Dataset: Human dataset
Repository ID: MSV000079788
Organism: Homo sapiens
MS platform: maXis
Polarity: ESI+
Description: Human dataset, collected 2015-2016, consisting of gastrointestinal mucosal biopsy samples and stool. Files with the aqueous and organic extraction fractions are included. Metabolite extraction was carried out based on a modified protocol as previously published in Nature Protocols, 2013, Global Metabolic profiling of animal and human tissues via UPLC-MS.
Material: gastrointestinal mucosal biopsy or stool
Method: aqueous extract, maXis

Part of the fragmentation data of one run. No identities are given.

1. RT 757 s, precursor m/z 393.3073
[98.963   7, 130.948   5, 145.023   6, 149.027   6, 149.070   5, 159.044   5, 167.038   6, 170.995   8, 174.031   6, 174.992   7, 181.026   6, 187.034   5, 189.012   6, 192.036   5, 204.885   5, 214.065   7, 225.951   6, 227.073   5, 227.094   5, 237.880   6, 267.068   5, 275.010   5, 281.179   12, 282.186   5, 295.195   8, 310.179   6, 349.242   5, 393.305   100]

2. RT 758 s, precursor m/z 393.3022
[105.030   4, 118.964   4, 140.007   4, 140.984   4, 149.024   8, 151.006   4, 156.043   4, 158.996   8, 173.016   6, 174.993   4, 183.061   4, 184.076   10, 185.135   4, 198.079   4, 199.007   4, 209.066   4, 223.995   4, 237.047   4, 242.854   5, 264.265   4, 281.179   12, 282.176   5, 287.874   4, 313.164   4, 313.206   4, 315.187   4, 338.257   4, 393.301   100]

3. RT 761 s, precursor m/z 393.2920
[116.990   1, 125.040   2, 126.000   1, 134.096   1, 142.976   1, 145.017   1, 149.020   4, 159.000   1, 165.090   1, 169.003   1, 174.986   1, 177.002   1, 182.009   1, 184.073   1, 184.893   1, 186.969   1, 188.865   1, 199.144   1, 207.058   1, 207.989   1, 213.158   1, 237.068   1, 281.167   14, 282.175   3, 291.038   2, 361.674   1, 371.838   1, 393.291   100]

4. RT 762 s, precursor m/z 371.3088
[53.005   5, 95.003   4, 101.057   75, 102.061   12, 103.064   5, 105.017   5, 108.016   5, 109.103   5, 111.042   100, 112.045   9, 124.081   5, 129.052   60, 130.052   5, 131.959   6, 154.088   4, 161.956   6, 177.013   6, 184.879   4, 189.089   6, 191.018   5, 241.180   4, 246.076   4, 251.015   5, 294.807   6, 312.214   5, 325.326   6, 365.940   5, 369.287   9]

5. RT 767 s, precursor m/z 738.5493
[125.102   7, 184.074   13, 205.164   9, 226.006   8, 238.055   7, 246.786   6, 266.273   6, 272.064   7, 285.807   7, 322.245   7, 350.756   6, 351.214   6, 362.055   7, 373.195   8, 373.229   9, 384.199   7, 400.730   9, 428.059   7, 438.286   6, 457.654   8, 504.664   7, 529.793   6, 568.400   7, 616.966   7, 656.475   8, 680.355   7, 705.855   7, 738.549   100]

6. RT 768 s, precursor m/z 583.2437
[106.034   1, 147.178   2, 175.095   1, 176.064   2, 181.100   2, 184.883   2, 185.013   2, 189.096   2, 190.913   1, 191.081   2, 207.026   2, 222.824   2, 225.043   1, 242.992   2, 259.904   1, 284.813   2, 299.770   1, 315.165   1, 357.683   2, 387.302   2, 479.928   1, 489.938   1, 500.194   2, 502.197   1, 526.671   2, 540.057   1, 558.011   4, 583.244   100]

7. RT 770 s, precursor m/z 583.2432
[102.094   7, 134.979   7, 144.081   8, 147.055   7, 184.899   8, 185.115   9, 188.943   8, 191.124   8, 206.126   7, 210.118   9, 241.983   8, 252.266   7, 274.929   12, 300.289   8, 341.208   9, 418.984   9, 426.775   14, 433.349   8, 446.339   7, 461.103   8, 463.813   8, 480.937   8, 481.814   7, 492.867   8, 527.400   7, 558.008   14, 563.178   7, 583.241   100]

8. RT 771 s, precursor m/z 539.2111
[147.049   4, 151.009   3, 184.075   4, 189.088   7, 191.090   4, 201.934   4, 212.999   4, 231.056   4, 244.844   4, 257.957   4, 266.055   4, 270.937   4, 282.840   4, 286.809   5, 291.894   4, 300.815   4, 303.091   4, 319.105   5, 319.840   4, 404.186   4, 423.677   4, 429.071   4, 446.038   5, 467.164   4, 537.351   4, 537.415   5, 537.613   7, 539.212   100]

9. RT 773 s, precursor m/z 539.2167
[97.098   7, 111.077   6, 149.050   7, 166.989   8, 167.920   6, 171.137   8, 175.012   7, 213.110   6, 219.191   7, 225.006   7, 247.043   7, 258.127   6, 265.962   8, 270.945   7, 272.941   8, 280.973   7, 289.287   7, 313.085   7, 325.125   6, 326.952   6, 342.031   6, 344.225   6, 397.665   7, 425.400   7, 432.105   6, 450.987   8, 537.618   9, 539.216   100]

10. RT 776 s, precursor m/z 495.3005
[104.110   5, 108.979   7, 115.968   6, 118.087   6, 127.991   6, 140.904   5, 156.961   6, 158.975   7, 163.974   5, 168.069   6, 184.074   12, 185.886   7, 190.012   6, 204.960   5, 231.045   6, 255.086   5, 261.870   6, 283.085   6, 313.288   6, 327.231   6, 332.136   6, 340.762   7, 344.770   5, 388.733   6, 393.075   6, 463.199   6, 465.276   5, 495.300   100]

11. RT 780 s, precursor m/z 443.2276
[109.030   21, 121.065   10, 124.086   9, 127.039   21, 162.907   8, 167.020   15, 169.027   11, 184.887   11, 191.140   12, 196.888   10, 197.080   100, 198.086   17, 208.897   11, 211.971   8, 239.121   8, 268.129   12, 271.862   8, 310.116   8, 313.278   12, 315.160   8, 315.788   9, 326.945   8, 332.184   13, 342.840   8, 379.214   8, 394.411   8, 395.419   11, 441.309   8]

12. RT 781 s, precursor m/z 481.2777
[101.069   8, 115.031   7, 148.953   8, 152.018   10, 157.009   9, 169.034   12, 184.885   11, 191.055   9, 200.857   11, 216.027   8, 223.057   9, 247.839   7, 263.984   8, 285.800   8, 286.834   10, 288.154   8, 323.005   8, 334.868   7, 344.924   10, 369.749   9, 393.373   8, 413.251   7, 414.723   8, 445.282   9, 452.247   7, 479.274   8, 479.400   7, 481.274   100]
